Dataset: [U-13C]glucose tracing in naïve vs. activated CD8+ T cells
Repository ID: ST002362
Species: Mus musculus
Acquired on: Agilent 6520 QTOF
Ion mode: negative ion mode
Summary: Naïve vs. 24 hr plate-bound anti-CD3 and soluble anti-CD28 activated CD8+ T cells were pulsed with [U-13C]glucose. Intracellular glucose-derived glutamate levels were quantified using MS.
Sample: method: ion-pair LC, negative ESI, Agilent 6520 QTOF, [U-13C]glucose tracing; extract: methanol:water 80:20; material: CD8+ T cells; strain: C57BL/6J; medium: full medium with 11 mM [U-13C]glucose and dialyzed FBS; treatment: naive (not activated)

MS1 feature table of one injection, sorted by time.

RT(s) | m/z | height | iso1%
364 | 822.729 | 2.9e3 | -
364 | 890.715 | 2.1e3 | -
364 | 698.776 | 1.9e3 | -
364 | 756.739 | 1.7e3 | -
364 | 562.804 | 1.7e3 | -
364 | 494.818 | 1.6e3 | -
364 | 820.732 | 1.6e3 | -
364 | 630.791 | 1.5e3 | -
364 | 888.720 | 1.3e3 | -
364 | 832.758 | 3.2e3 | -
364 | 830.762 | 3.0e3 | -
364 | 900.746 | 2.8e3 | -
364 | 968.732 | 2.2e3 | -
364 | 802.781 | 1.5e3 | -
364 | 768.784 | 1.5e3 | -
364 | 766.770 | 1.3e3 | -
364 | 870.771 | 1.2e3 | -
364 | 572.833 | 1.2e3 | -
364 | 898.747 | 2.4e3 | -
364 | 966.736 | 1.7e3 | 60
364 | 1104.711 | 1.3e3 | -
364 | 806.796 | 1.2e3 | -
364 | 640.821 | 1.1e3 | -
365 | 811.812 | 1.8e3 | -
365 | 880.797 | 1.7e3 | -
365 | 1112.740 | 1.6e3 | 63
365 | 743.823 | 1.5e3 | -
365 | 739.810 | 1.4e3 | 52
365 | 1034.719 | 1.4e3 | 62
365 | 807.795 | 1.2e3 | -
365 | 708.811 | 1.2e3 | -
365 | 738.809 | 1.1e3 | -
365 | 943.772 | 1.1e3 | -
365 | 783.833 | 3.0e3 | -
365 | 1044.750 | 2.3e3 | 56
365 | 812.809 | 2.1e3 | -
365 | 778.814 | 1.9e3 | -
365 | 846.802 | 1.9e3 | 47
365 | 744.821 | 1.7e3 | 36
365 | 914.791 | 1.7e3 | -
365 | 1180.726 | 1.6e3 | 53
365 | 913.794 | 1.6e3 | -
365 | 710.828 | 1.3e3 | -
365 | 938.753 | 1.1e3 | -
365 | 976.764 | 3.2e3 | 45
365 | 816.825 | 2.5e3 | 77
365 | 845.810 | 1.7e3 | -
365 | 948.785 | 1.6e3 | -
365 | 982.779 | 1.6e3 | 36
365 | 777.822 | 1.5e3 | -
365 | 1118.754 | 1.2e3 | -
365 | 1084.763 | 1.2e3 | -
365 | 875.783 | 1.2e3 | 71
365 | 239.934 | 1.1e3 | -
365 | 1248.712 | 1.1e3 | -
365 | 884.811 | 2.5e3 | -
365 | 879.798 | 1.4e3 | -
365 | 1114.744 | 1.4e3 | -
365 | 981.791 | 1.2e3 | -
365 | 1117.765 | 1.1e3 | -
366 | 748.838 | 2.1e3 | 74
366 | 952.801 | 1.9e3 | 76
366 | 1088.775 | 1.4e3 | -
366 | 388.021 | 1.3e3 | -
366 | 1016.772 | 1.3e3 | 43
366 | 1050.763 | 1.2e3 | 61
366 | 1224.741 | 1.2e3 | -
366 | 320.035 | 1.2e3 | -
366 | 456.008 | 1.8e3 | -
366 | 184.059 | 1.7e3 | -
366 | 659.969 | 1.7e3 | -
366 | 523.995 | 1.5e3 | -
366 | 591.983 | 1.5e3 | -
366 | 727.959 | 1.3e3 | -
366 | 947.792 | 1.1e3 | -
366 | 885.813 | 1.9e3 | -
366 | 1157.759 | 1.2e3 | 43
366 | 795.947 | 1.1e3 | -
366 | 1015.776 | 1.1e3 | -
367 | 658.896 | 1.5e3 | -
367 | 1122.768 | 3.1e3 | -
367 | 1258.745 | 2.1e3 | -
367 | 822.342 | 1.5e3 | 139
367 | 1124.768 | 1.4e3 | -
367 | 1394.717 | 1.2e3 | 85
367 | 1360.725 | 1.1e3 | 83
367 | 1190.757 | 2.6e3 | 59
367 | 1020.785 | 1.6e3 | 97
367 | 1224.756 | 1.3e3 | 85
367 | 1230.753 | 1.1e3 | -
368 | 753.853 | 3.5e3 | -
368 | 1093.790 | 2.9e3 | 50
368 | 992.312 | 1.5e3 | -
368 | 856.336 | 1.5e3 | -
368 | 1156.769 | 1.3e3 | -
368 | 1089.778 | 1.3e3 | -
368 | 1463.709 | 1.1e3 | 47
368 | 991.810 | 3.4e3 | 60
368 | 1025.802 | 3.4e3 | 54
368 | 1055.783 | 1.9e3 | 79
